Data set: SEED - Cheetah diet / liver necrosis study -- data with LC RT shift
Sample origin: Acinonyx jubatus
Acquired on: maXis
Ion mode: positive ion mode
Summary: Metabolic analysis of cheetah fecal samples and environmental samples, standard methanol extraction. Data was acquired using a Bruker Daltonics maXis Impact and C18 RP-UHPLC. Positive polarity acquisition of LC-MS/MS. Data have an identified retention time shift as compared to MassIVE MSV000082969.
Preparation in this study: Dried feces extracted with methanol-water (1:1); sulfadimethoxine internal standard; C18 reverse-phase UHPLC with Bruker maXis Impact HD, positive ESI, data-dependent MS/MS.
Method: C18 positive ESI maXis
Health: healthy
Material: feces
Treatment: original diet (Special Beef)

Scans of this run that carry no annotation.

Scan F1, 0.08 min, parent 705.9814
602.0163 = 25; 603.0244 = 10; 644.0136 = 100; 644.9457 = 5; 645.0163 = 13; 685.9692 = 6; 705.9800 = 52.

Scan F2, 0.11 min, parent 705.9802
518.0155 = 4; 582.0206 = 4; 602.0225 = 23; 644.0091 = 100; 645.0165 = 10; 685.9723 = 6; 705.9840 = 33.

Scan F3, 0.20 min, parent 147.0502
68.9819 = 21; 84.0817 = 7; 84.9596 = 100; 85.9636 = 6; 86.9926 = 33; 88.9504 = 6; 88.9895 = 8; 96.9893 = 6; 102.9710 = 11; 105.0027 = 8.

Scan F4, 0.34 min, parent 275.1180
121.0641 = 6; 142.0461 = 7; 143.0508 = 11; 144.0589 = 16; 159.0770 = 6; 187.0776 = 46; 188.0854 = 100; 189.0865 = 9; 201.0321 = 7; 275.1179 = 14.

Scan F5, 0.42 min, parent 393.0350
138.9704 = 10; 156.9809 = 100; 157.9844 = 6; 174.9917 = 78; 175.9953 = 3; 193.0022 = 56; 211.0148 = 6; 256.9989 = 5; 275.0084 = 25; 293.0197 = 10.

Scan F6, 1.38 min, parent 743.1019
105.0693 = 17; 122.0945 = 12; 539.9949 = 2; 622.0283 = 100; 623.0336 = 19; 624.0324 = 2; 644.0108 = 12; 645.0023 = 3.

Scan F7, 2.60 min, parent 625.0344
393.9715 = 3; 455.9888 = 2; 475.9943 = 2; 477.9899 = 4; 540.0063 = 11; 558.0173 = 3; 622.0286 = 100; 623.0320 = 16.

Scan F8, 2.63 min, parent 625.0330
393.9734 = 3; 455.9862 = 3; 475.9944 = 2; 477.9906 = 5; 540.0064 = 12; 558.0184 = 4; 622.0289 = 100; 623.0325 = 18.

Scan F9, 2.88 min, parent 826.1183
138.0548 = 6; 186.0761 = 3; 188.0710 = 32; 189.0738 = 3; 204.0883 = 4; 205.0983 = 14; 622.0300 = 100; 623.0314 = 16; 624.0370 = 2.

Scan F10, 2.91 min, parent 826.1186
75.0436 = 4; 138.0561 = 12; 168.0679 = 10; 188.0699 = 38; 189.0726 = 13; 204.0865 = 21; 205.0986 = 22; 366.1339 = 6; 622.0312 = 100; 623.0342 = 16.

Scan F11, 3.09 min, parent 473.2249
116.0706 = 14; 122.0601 = 3; 161.0713 = 3; 195.0765 = 65; 196.0792 = 8; 213.0863 = 4; 223.0719 = 100; 224.0745 = 9; 294.1465 = 7; 322.1417 = 7.

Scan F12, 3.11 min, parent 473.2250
116.0706 = 13; 161.0708 = 2; 195.0767 = 58; 196.0786 = 5; 213.0872 = 4; 223.0716 = 100; 224.0748 = 10; 232.1456 = 4; 294.1457 = 12; 322.1405 = 7.

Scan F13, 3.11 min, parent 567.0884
160.0431 = 100; 161.0465 = 8; 162.0542 = 13; 190.0494 = 7; 283.0741 = 7; 293.0594 = 22; 294.0447 = 14; 311.0687 = 25; 349.0862 = 40; 470.1051 = 11.

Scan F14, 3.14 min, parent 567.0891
114.0368 = 8; 160.0429 = 100; 161.0454 = 9; 162.0543 = 13; 283.0754 = 10; 293.0594 = 20; 294.0440 = 11; 311.0706 = 20; 349.0857 = 36; 470.1049 = 10.

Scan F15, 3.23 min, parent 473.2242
70.0651 = 10; 86.0588 = 7; 116.0714 = 23; 136.0768 = 8; 155.0811 = 8; 171.0788 = 8; 195.0771 = 63; 223.0720 = 100; 224.0735 = 20; 294.1436 = 10.

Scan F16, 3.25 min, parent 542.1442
113.0342 = 9; 114.0372 = 15; 160.0428 = 100; 161.0465 = 11; 162.0408 = 3; 207.0775 = 6; 294.1077 = 2; 310.1035 = 3.

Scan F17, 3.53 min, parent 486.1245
114.0370 = 38; 160.0434 = 100; 161.0458 = 13; 162.0541 = 9; 189.0662 = 7; 217.0612 = 15; 255.0438 = 15; 331.0765 = 8; 349.0882 = 55; 350.0883 = 15.

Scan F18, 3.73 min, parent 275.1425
100.0403 = 17; 102.0907 = 15; 128.0529 = 100; 129.0561 = 7; 143.1177 = 9; 151.1007 = 10; 174.0593 = 52; 229.1385 = 7; 254.9772 = 8; 275.1399 = 8.

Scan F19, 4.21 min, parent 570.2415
373.2344 = 4; 487.1687 = 4; 498.1994 = 4; 505.1807 = 7; 506.1814 = 3; 535.2243 = 3; 552.2275 = 14; 553.2364 = 4; 568.2147 = 5; 570.2424 = 100.

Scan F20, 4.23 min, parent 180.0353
93.0445 = 4; 110.0060 = 2; 137.0169 = 58; 138.0204 = 3; 139.0119 = 2; 165.0119 = 100; 166.0139 = 5; 167.0079 = 2; 180.0346 = 10.

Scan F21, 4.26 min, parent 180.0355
93.0446 = 4; 137.0169 = 72; 138.0195 = 5; 139.0133 = 2; 165.0120 = 100; 166.0143 = 7; 167.0089 = 2; 180.0352 = 11.

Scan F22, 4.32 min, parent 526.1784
369.1777 = 5; 387.1864 = 9; 405.1980 = 6; 423.2083 = 5; 467.1378 = 6; 485.1517 = 57; 486.1560 = 10; 503.1629 = 100; 504.1658 = 23; 505.1668 = 10.

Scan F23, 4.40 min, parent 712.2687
409.2372 = 3; 532.2042 = 1; 534.2490 = 6; 535.2524 = 1; 550.2157 = 50; 551.2189 = 14; 552.2165 = 5; 568.2259 = 7; 569.2284 = 3; 712.2675 = 100.

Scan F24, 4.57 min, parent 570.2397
184.0740 = 15; 209.1296 = 20; 333.2216 = 10; 476.2434 = 19; 487.1604 = 10; 550.2143 = 31; 552.2349 = 20; 567.3565 = 14; 568.2282 = 71; 570.2424 = 100.

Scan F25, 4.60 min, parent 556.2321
148.0043 = 13; 428.3029 = 6; 500.2253 = 5; 518.2258 = 24; 519.2236 = 6; 536.2371 = 29; 537.2395 = 11; 553.2335 = 7; 554.2473 = 100; 556.2391 = 23.

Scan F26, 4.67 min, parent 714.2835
299.1395 = 4; 536.2462 = 13; 552.2288 = 45; 553.2383 = 8; 554.2452 = 13; 570.2427 = 20; 571.2488 = 6; 698.3142 = 4; 699.3295 = 4; 714.2835 = 100.

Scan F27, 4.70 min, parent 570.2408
205.9783 = 4; 462.2688 = 5; 550.2042 = 6; 552.2274 = 18; 553.2343 = 5; 554.2405 = 5; 555.2516 = 3; 567.3503 = 7; 568.2288 = 18; 570.2417 = 100.

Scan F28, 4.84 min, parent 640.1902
464.2818 = 12; 467.1526 = 11; 520.2455 = 12; 521.2473 = 13; 526.2581 = 71; 527.2620 = 19; 538.2513 = 15; 552.2282 = 12; 622.1797 = 14; 640.1917 = 100.

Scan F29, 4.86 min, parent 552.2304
148.0027 = 2; 500.2159 = 8; 501.2174 = 3; 518.2263 = 14; 519.2278 = 4; 534.2219 = 7; 536.2362 = 57; 537.2394 = 18; 538.2468 = 4; 552.2307 = 100.

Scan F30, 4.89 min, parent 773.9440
319.2432 = 6; 337.2535 = 26; 338.2571 = 7; 462.2681 = 100; 463.2714 = 30; 464.2695 = 9; 480.2785 = 26; 481.2816 = 8; 498.2888 = 12; 499.2920 = 4.

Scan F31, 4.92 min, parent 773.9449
319.2430 = 6; 337.2535 = 26; 338.2562 = 7; 462.2678 = 100; 463.2715 = 30; 464.2689 = 10; 480.2781 = 26; 481.2820 = 7; 498.2888 = 12; 499.2919 = 4.

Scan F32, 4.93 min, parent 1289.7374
462.2682 = 100; 463.2710 = 27; 480.2786 = 70; 481.2822 = 21; 498.2889 = 66; 499.2922 = 20; 516.2990 = 32; 1031.5907 = 53; 1032.5935 = 30; 1033.5925 = 16.

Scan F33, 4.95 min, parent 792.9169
337.2538 = 30; 462.2683 = 100; 463.2716 = 28; 464.2707 = 9; 480.2767 = 20; 500.2155 = 37; 501.2199 = 9; 518.2265 = 10; 538.2813 = 18; 554.2487 = 11.

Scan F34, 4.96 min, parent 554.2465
500.2165 = 2; 518.2264 = 3; 519.2268 = 1; 536.2377 = 13; 537.2413 = 4; 538.2386 = 1; 554.2463 = 100.

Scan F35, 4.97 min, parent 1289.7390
462.2678 = 100; 463.2707 = 29; 480.2784 = 66; 481.2806 = 20; 498.2895 = 60; 499.2928 = 18; 516.2991 = 26; 1031.5922 = 46; 1032.5933 = 28; 1033.5925 = 13.

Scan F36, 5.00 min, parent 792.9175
337.2521 = 30; 462.2662 = 100; 463.2717 = 30; 480.2758 = 19; 500.2143 = 30; 502.2639 = 16; 520.2704 = 19; 538.2817 = 37; 554.2444 = 22; 560.2606 = 17.

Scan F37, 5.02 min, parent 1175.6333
337.2520 = 4; 462.2673 = 100; 463.2719 = 26; 464.2715 = 8; 480.2793 = 47; 481.2821 = 19; 482.2779 = 5; 498.2878 = 61; 499.2895 = 14; 500.2916 = 5.

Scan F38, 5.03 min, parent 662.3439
126.0217 = 10; 208.0643 = 6; 319.2429 = 4; 337.2535 = 19; 338.2563 = 5; 462.2677 = 100; 463.2708 = 29; 464.2684 = 9; 480.2782 = 20; 481.2809 = 5.

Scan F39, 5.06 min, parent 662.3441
126.0230 = 10; 208.0648 = 9; 337.2545 = 19; 355.2651 = 7; 462.2662 = 100; 463.2707 = 29; 464.2721 = 7; 480.2790 = 21; 481.2772 = 6; 554.2448 = 7.

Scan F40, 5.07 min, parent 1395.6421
109.0278 = 34; 141.0194 = 12; 163.0610 = 14; 169.0496 = 100; 229.0707 = 44; 289.0919 = 54; 421.3469 = 28; 439.3576 = 50; 440.3641 = 21; 457.3666 = 31.

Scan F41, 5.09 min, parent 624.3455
393.9722 = 3; 413.9772 = 2; 455.9901 = 3; 475.9942 = 3; 477.9897 = 5; 540.0066 = 13; 558.0186 = 4; 622.0289 = 100.

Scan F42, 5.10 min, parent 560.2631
148.0018 = 7; 554.2398 = 3; 557.2495 = 7; 558.2420 = 12; 558.3113 = 3; 560.2637 = 100.

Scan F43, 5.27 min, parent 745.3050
229.1543 = 8; 297.1266 = 32; 299.1413 = 13; 564.2729 = 9; 583.2563 = 100; 584.2589 = 34; 585.2518 = 7; 643.9929 = 7; 742.3151 = 12; 743.3187 = 9.

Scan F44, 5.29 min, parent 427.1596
113.0979 = 3; 153.0530 = 8; 205.1216 = 5; 209.1171 = 100; 210.1213 = 14; 247.1349 = 7; 251.1284 = 4; 350.1288 = 4; 367.1408 = 12; 368.1428 = 4.

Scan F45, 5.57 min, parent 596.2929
299.1387 = 3; 397.3102 = 4; 433.3323 = 2; 516.2101 = 4; 534.2233 = 12; 535.2241 = 4; 576.2596 = 5; 578.2834 = 10; 594.2787 = 50; 596.2914 = 100.

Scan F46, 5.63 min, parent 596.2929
381.3211 = 4; 433.3272 = 8; 447.2466 = 4; 504.1863 = 3; 536.2251 = 4; 545.3445 = 3; 578.2848 = 6; 579.2592 = 5; 594.2780 = 49; 596.2911 = 100.

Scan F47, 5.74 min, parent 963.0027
203.1829 = 19; 331.0984 = 14; 423.3645 = 22; 424.3658 = 29; 445.1313 = 14; 491.2322 = 16; 500.2516 = 26; 507.1329 = 100; 508.1368 = 38; 541.1124 = 15.

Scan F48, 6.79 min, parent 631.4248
225.0791 = 3; 243.0923 = 10; 261.1013 = 10; 317.1823 = 6; 335.1897 = 100; 336.1935 = 24; 337.1862 = 4; 353.2014 = 99; 354.2031 = 19; 355.2025 = 3.

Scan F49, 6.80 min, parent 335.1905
110.9736 = 6; 128.9836 = 9; 195.0675 = 6; 225.0808 = 22; 243.0917 = 43; 261.1022 = 33; 317.1792 = 100; 318.1845 = 10; 333.2037 = 7; 335.1876 = 71.

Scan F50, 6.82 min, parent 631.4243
225.0797 = 4; 243.0951 = 6; 261.1024 = 10; 317.1850 = 9; 335.1895 = 94; 336.1907 = 18; 353.2009 = 100; 354.2047 = 18; 355.2026 = 5; 629.4193 = 3.

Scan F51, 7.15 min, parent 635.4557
243.0893 = 5; 261.1020 = 5; 319.1934 = 9; 337.2052 = 67; 338.2088 = 13; 339.2008 = 4; 355.2156 = 100; 356.2202 = 21; 373.2258 = 9; 635.4530 = 9.

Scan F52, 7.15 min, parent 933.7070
337.2054 = 47; 338.2086 = 8; 339.1950 = 4; 343.2248 = 10; 355.2159 = 100; 356.2193 = 21; 373.2268 = 8; 635.4559 = 96; 636.4600 = 41; 637.4639 = 6.

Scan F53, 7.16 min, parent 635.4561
243.0895 = 7; 261.1010 = 7; 319.1955 = 10; 337.2054 = 75; 338.2106 = 13; 355.2157 = 100; 356.2205 = 24; 357.2219 = 5; 373.2280 = 12; 635.4581 = 7.

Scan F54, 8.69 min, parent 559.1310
223.0617 = 3; 224.0644 = 4; 225.0475 = 3; 287.0098 = 6; 299.0626 = 4; 301.0600 = 4; 356.0719 = 4; 357.0692 = 5; 358.0677 = 4; 559.1311 = 100.

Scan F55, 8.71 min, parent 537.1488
207.0318 = 17; 223.0660 = 51; 225.0419 = 33; 267.0004 = 34; 282.2796 = 20; 285.0103 = 81; 299.0628 = 48; 355.0707 = 100; 356.0710 = 33; 357.0668 = 23.

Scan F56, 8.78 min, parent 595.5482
113.0752 = 5; 117.0744 = 4; 129.0724 = 4; 131.0869 = 5; 310.3105 = 5; 325.2555 = 5; 577.5363 = 21; 578.5417 = 13; 579.5361 = 6; 595.5504 = 100.

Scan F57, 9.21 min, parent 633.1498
223.0628 = 5; 267.9962 = 3; 286.0094 = 3; 299.0602 = 2; 301.0594 = 3; 355.0711 = 5; 356.0693 = 3; 357.0675 = 7; 358.0695 = 3; 633.1517 = 100.

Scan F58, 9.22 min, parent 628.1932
223.0641 = 50; 225.0421 = 24; 267.0002 = 16; 281.0515 = 19; 285.0106 = 37; 299.0625 = 39; 355.0712 = 100; 356.0708 = 34; 359.0300 = 18; 371.1040 = 22.

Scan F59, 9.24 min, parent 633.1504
223.0628 = 4; 225.0540 = 2; 299.0616 = 3; 301.0607 = 4; 355.0695 = 5; 356.0688 = 5; 357.0678 = 9; 358.0658 = 3; 361.0266 = 3; 633.1491 = 100.

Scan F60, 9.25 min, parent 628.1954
223.0639 = 67; 225.0429 = 32; 281.0528 = 31; 285.0104 = 47; 299.0616 = 49; 300.0622 = 19; 355.0692 = 100; 356.0727 = 55; 359.0291 = 23; 371.1010 = 20.

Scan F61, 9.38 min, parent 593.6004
309.3272 = 22; 310.3121 = 100; 311.3153 = 28; 312.3239 = 4; 327.3352 = 30; 328.3383 = 8.

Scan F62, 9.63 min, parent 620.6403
331.9547 = 7; 393.9720 = 22; 413.9770 = 15; 415.9730 = 16; 455.9879 = 18; 475.9953 = 19; 477.9898 = 30; 540.0059 = 100; 541.0089 = 12; 558.0172 = 33.

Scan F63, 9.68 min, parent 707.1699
223.0627 = 2; 224.0669 = 3; 225.0544 = 3; 299.0697 = 3; 342.0179 = 3; 356.0681 = 3; 357.0594 = 3; 358.0727 = 2; 359.0352 = 2; 707.1696 = 100.

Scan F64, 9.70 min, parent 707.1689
223.0669 = 3; 299.0615 = 3; 343.0154 = 2; 355.0704 = 4; 356.0732 = 2; 357.0683 = 7; 360.0281 = 2; 361.0284 = 2; 431.0880 = 2; 707.1683 = 100.

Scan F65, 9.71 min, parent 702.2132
223.0646 = 38; 281.0509 = 20; 285.0110 = 28; 299.0630 = 49; 341.0179 = 18; 355.0698 = 100; 356.0715 = 35; 359.0296 = 36; 371.1016 = 27; 429.0879 = 23.

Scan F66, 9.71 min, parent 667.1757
149.0445 = 26; 167.0556 = 26; 225.0431 = 30; 239.0943 = 23; 285.0096 = 29; 341.0169 = 54; 355.0717 = 40; 359.0277 = 100; 360.0294 = 25; 429.0911 = 34.

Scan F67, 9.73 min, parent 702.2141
223.0640 = 50; 281.0510 = 22; 285.0102 = 24; 299.0628 = 42; 341.0190 = 20; 355.0706 = 100; 356.0707 = 34; 357.0656 = 23; 359.0278 = 35; 429.0869 = 22.

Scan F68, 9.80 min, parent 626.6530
190.9049 = 5; 476.9968 = 8; 541.0088 = 14; 542.0082 = 7; 559.0265 = 6; 560.0219 = 6; 622.0240 = 8; 623.0322 = 100; 624.0356 = 70; 625.0357 = 7.

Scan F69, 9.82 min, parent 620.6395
331.9535 = 14; 393.9711 = 22; 413.9776 = 13; 415.9733 = 13; 455.9882 = 19; 475.9950 = 20; 477.9897 = 41; 540.0059 = 100; 541.0090 = 12; 558.0169 = 39.

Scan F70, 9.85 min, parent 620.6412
331.9519 = 9; 393.9732 = 20; 413.9764 = 11; 415.9727 = 14; 455.9860 = 21; 475.9941 = 21; 477.9904 = 42; 540.0064 = 100; 541.0076 = 11; 558.0170 = 37.

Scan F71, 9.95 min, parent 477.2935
147.1153 = 6; 251.0478 = 8; 253.0434 = 100; 254.0462 = 22; 271.0516 = 6; 307.1093 = 6; 309.1042 = 55; 310.1069 = 7; 365.1671 = 31; 366.1739 = 9.

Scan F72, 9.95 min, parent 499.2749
137.0066 = 6; 171.0147 = 6; 284.8122 = 8; 497.3901 = 10; 499.2739 = 100.

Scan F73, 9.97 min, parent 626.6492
190.9037 = 6; 456.9950 = 6; 478.9880 = 6; 541.0137 = 11; 542.0107 = 7; 559.0197 = 6; 622.0290 = 8; 623.0346 = 100; 624.0329 = 58; 625.0365 = 11.

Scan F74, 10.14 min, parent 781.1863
223.0650 = 6; 299.0614 = 8; 301.0591 = 6; 355.0688 = 13; 356.0692 = 13; 357.0674 = 12; 361.0252 = 5; 373.0970 = 6; 431.0830 = 5; 781.1862 = 100.

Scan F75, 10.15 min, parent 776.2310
223.0649 = 28; 281.0517 = 18; 285.0093 = 19; 299.0629 = 44; 355.0701 = 100; 356.0706 = 33; 357.0682 = 19; 359.0287 = 28; 371.1008 = 37; 429.0899 = 23.

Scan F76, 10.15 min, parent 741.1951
147.0659 = 24; 149.0449 = 46; 167.0551 = 33; 239.0952 = 32; 281.0520 = 60; 299.0618 = 100; 300.0634 = 27; 341.0172 = 30; 359.0287 = 50; 415.0359 = 38.

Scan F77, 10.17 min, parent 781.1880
223.0633 = 5; 285.0103 = 5; 299.0628 = 6; 355.0702 = 10; 356.0703 = 12; 357.0693 = 13; 358.0718 = 4; 359.0308 = 5; 361.0267 = 4; 781.1874 = 100.

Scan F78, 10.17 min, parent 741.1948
149.0448 = 41; 167.0559 = 27; 225.0435 = 21; 239.0952 = 30; 281.0522 = 56; 299.0617 = 100; 300.0631 = 30; 341.0187 = 28; 359.0293 = 49; 415.0362 = 27.

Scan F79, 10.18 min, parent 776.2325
223.0645 = 33; 281.0512 = 24; 285.0107 = 22; 299.0626 = 37; 355.0701 = 100; 356.0713 = 32; 357.0676 = 22; 359.0297 = 26; 371.1017 = 27; 429.0885 = 23.

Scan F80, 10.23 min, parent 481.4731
225.2317 = 14; 226.2186 = 100; 227.2201 = 17; 243.2419 = 15; 254.2519 = 6; 281.2969 = 10; 282.2793 = 81; 283.2841 = 15; 284.2839 = 5; 299.3041 = 14.

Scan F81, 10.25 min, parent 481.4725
198.1836 = 11; 225.2340 = 18; 226.2174 = 100; 227.2184 = 26; 243.2441 = 16; 281.2912 = 10; 282.2807 = 89; 283.2860 = 27; 299.3057 = 17; 310.3147 = 19.

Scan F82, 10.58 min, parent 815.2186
149.0439 = 18; 221.0841 = 26; 225.0442 = 18; 239.0947 = 41; 281.0511 = 32; 299.0627 = 56; 355.0701 = 100; 356.0717 = 41; 357.0689 = 18; 359.0286 = 23.

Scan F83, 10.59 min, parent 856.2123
223.0651 = 13; 299.0652 = 13; 301.0610 = 15; 355.0711 = 38; 356.0700 = 41; 357.0670 = 61; 361.0241 = 15; 373.1010 = 23; 431.0841 = 17; 856.2048 = 100.

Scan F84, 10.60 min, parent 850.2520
223.0631 = 22; 285.0103 = 17; 299.0622 = 30; 341.0192 = 14; 355.0709 = 100; 356.0706 = 34; 357.0686 = 20; 359.0291 = 28; 371.1021 = 33; 429.0879 = 24.

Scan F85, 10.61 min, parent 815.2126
149.0446 = 23; 221.0845 = 25; 225.0433 = 22; 239.0955 = 28; 281.0495 = 29; 285.0102 = 21; 299.0623 = 56; 355.0702 = 100; 356.0709 = 32; 359.0281 = 23.

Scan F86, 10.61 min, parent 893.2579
239.0960 = 14; 281.0536 = 13; 299.0622 = 23; 341.0182 = 14; 355.0703 = 100; 356.0699 = 31; 357.0696 = 13; 359.0287 = 19; 371.1018 = 26; 429.0881 = 20.

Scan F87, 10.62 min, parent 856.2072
299.0625 = 17; 300.0621 = 16; 355.0707 = 42; 356.0706 = 37; 357.0702 = 64; 358.0708 = 29; 359.0302 = 20; 361.0272 = 19; 373.1006 = 17; 856.2085 = 100.

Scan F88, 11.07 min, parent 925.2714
223.0642 = 19; 299.0623 = 22; 355.0702 = 100; 356.0709 = 30; 357.0669 = 17; 359.0294 = 31; 371.1024 = 38; 429.0892 = 30; 445.1205 = 15; 922.0090 = 15.

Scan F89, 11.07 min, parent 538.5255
252.2696 = 13; 264.2693 = 88; 265.2729 = 25; 281.2958 = 11; 282.2796 = 100; 283.2829 = 16; 299.3059 = 17; 318.7933 = 6; 363.7915 = 7; 381.7992 = 6.

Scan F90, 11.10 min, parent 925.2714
223.0648 = 18; 285.0112 = 15; 299.0624 = 25; 355.0702 = 100; 356.0710 = 32; 357.0684 = 19; 359.0301 = 29; 371.1014 = 36; 429.0881 = 28; 922.0107 = 17.

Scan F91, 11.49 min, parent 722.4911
495.2670 = 36; 496.2701 = 8; 551.3297 = 43; 552.3282 = 9; 607.3920 = 30; 608.3929 = 17; 663.4553 = 26; 664.4571 = 10; 685.4356 = 100; 686.4416 = 35.

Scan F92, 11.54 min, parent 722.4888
495.2701 = 26; 496.2715 = 6; 551.3309 = 18; 552.3261 = 10; 607.3904 = 27; 608.3955 = 12; 663.4538 = 16; 664.4667 = 5; 685.4362 = 100; 686.4430 = 28.

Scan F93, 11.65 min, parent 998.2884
297.0821 = 14; 299.0627 = 29; 355.0709 = 100; 356.0706 = 27; 357.0693 = 17; 359.0291 = 26; 371.1013 = 51; 372.0981 = 19; 429.0884 = 36; 445.1204 = 16.

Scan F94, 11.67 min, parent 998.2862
281.0508 = 25; 285.0135 = 16; 299.0633 = 33; 355.0710 = 100; 356.0707 = 37; 359.0297 = 37; 371.1017 = 54; 372.1039 = 15; 429.0872 = 29; 445.1186 = 19.

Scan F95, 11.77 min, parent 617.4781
331.9530 = 17; 393.9695 = 23; 415.9742 = 18; 475.9923 = 29; 477.9904 = 37; 540.0060 = 88; 558.0183 = 26; 559.5167 = 100; 560.5209 = 39; 615.5789 = 25.

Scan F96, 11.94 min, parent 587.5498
585.5378 = 10; 587.5487 = 100.
